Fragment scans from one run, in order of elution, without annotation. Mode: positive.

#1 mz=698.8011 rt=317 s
m/z  RA
177.1243  81
202.1296  79
232.1747  75
250.9743  92
329.2169  81
359.0268  92
369.1907  91
392.9911  100
393.2948  74
460.9799  91
462.8830  75
470.1719  91
572.3406  85
618.8624  98
642.0786  75
651.9480  75
661.4014  79
692.4142  79

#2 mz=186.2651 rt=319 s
m/z  RA
116.0010  38
123.0946  42
125.9812  41
128.1050  100
128.1703  37
128.8967  39
142.0851  41
142.1202  33
143.1235  28
156.1321  35
161.0331  32
165.0370  17
167.1011  31
167.1577  9
171.0986  28
171.1481  17
184.0031  50

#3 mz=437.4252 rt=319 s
m/z  RA
121.1024  86
179.0278  80
247.7971  27
252.9131  73
315.2937  69
322.2031  100
349.1642  69
351.1748  82
378.9920  84
379.1779  31
397.0320  51
400.2540  51
424.7289  65
429.7217  59
431.1996  69
434.9346  49
435.2169  55
435.2735  39

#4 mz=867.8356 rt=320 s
m/z  RA
177.0710  5
249.7964  5
425.1350  4
437.1884  11
445.7446  4
453.1679  100
453.2657  5
454.1700  26
455.1648  17

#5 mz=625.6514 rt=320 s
m/z  RA
197.9978  95
211.0871  61
217.1657  83
267.1060  66
285.8056  100
345.0234  76
387.1820  73
399.9236  95
422.9060  68
467.3580  61
482.1808  59
550.9554  70
579.9335  73
588.3880  64
592.7060  80
622.3808  68
623.3243  64
623.4004  75

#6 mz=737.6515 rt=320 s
m/z  RA
189.0850  49
227.1237  59
247.0179  47
265.2589  47
315.9230  53
326.1475  49
327.2264  50
389.2717  100
393.3218  47
395.1629  62
405.1494  54
425.0816  74
438.1855  53
651.5710  59
674.8962  49
689.2124  49
701.4178  61
705.3479  47

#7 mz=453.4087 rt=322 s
m/z  RA
135.0799  70
155.1071  100
177.0474  66
217.0429  64
292.8899  55
294.2093  70
305.1730  61
315.1134  54
333.2073  62
342.2317  70
345.9004  71
376.1430  54
412.9570  52
425.1068  79
439.2783  68
451.2308  62
451.2629  73
451.3203  62

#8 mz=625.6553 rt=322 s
m/z  RA
132.9837  84
207.0703  100
245.0021  84
251.1571  71
290.1347  78
302.9940  75
310.2304  73
337.1671  91
384.2048  82
437.1871  76
437.2034  75
447.0988  96
492.9235  82
497.3422  76
507.2914  69
559.1551  76
570.2430  82
623.3779  85

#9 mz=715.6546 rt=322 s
m/z  RA
131.0974  26
145.0307  36
145.0620  20
168.1086  28
177.0523  100
178.0629  26
207.1762  23
227.1330  22
233.1367  20
247.0570  33
286.8767  20
296.1818  20
429.2975  20
468.8180  21
577.6412  24
609.1196  29
632.1541  28
638.7348  20

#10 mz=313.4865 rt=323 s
m/z  RA
119.0901  19
123.1167  23
139.0703  21
140.0646  20
149.0563  22
211.0576  22
219.1408  23
221.1927  19
236.9099  20
247.0117  21
254.9902  25
268.1315  21
268.2588  100
279.2307  24
290.1515  24
297.2476  20
309.1307  20
311.1772  21

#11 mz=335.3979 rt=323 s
m/z  RA
100.9864  100
117.0104  73
147.1409  10
149.0174  44
185.1088  59
194.0393  61
241.2664  59
253.9617  81
255.1681  73
259.1150  63
270.9736  73
274.9085  42
333.1562  73
333.2106  51

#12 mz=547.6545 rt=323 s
m/z  RA
121.0984  66
129.0934  55
153.1235  51
245.1421  58
276.9346  58
285.0595  45
295.0834  49
362.9203  49
431.2495  47
433.2559  53
471.1082  49
486.9027  45
507.2418  47
518.5207  66
526.5166  54
533.3186  67
542.3121  67
545.3409  100

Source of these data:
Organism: Homo sapiens
MS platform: maXis
Study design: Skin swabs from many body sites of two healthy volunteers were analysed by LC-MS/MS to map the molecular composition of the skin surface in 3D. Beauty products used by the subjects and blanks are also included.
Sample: extract: ethanol-water (1:1); clinical group: healthy; method: electrospray ionization (positive), C18 reverse phase, maXis Impact; material: skin swab
Dataset: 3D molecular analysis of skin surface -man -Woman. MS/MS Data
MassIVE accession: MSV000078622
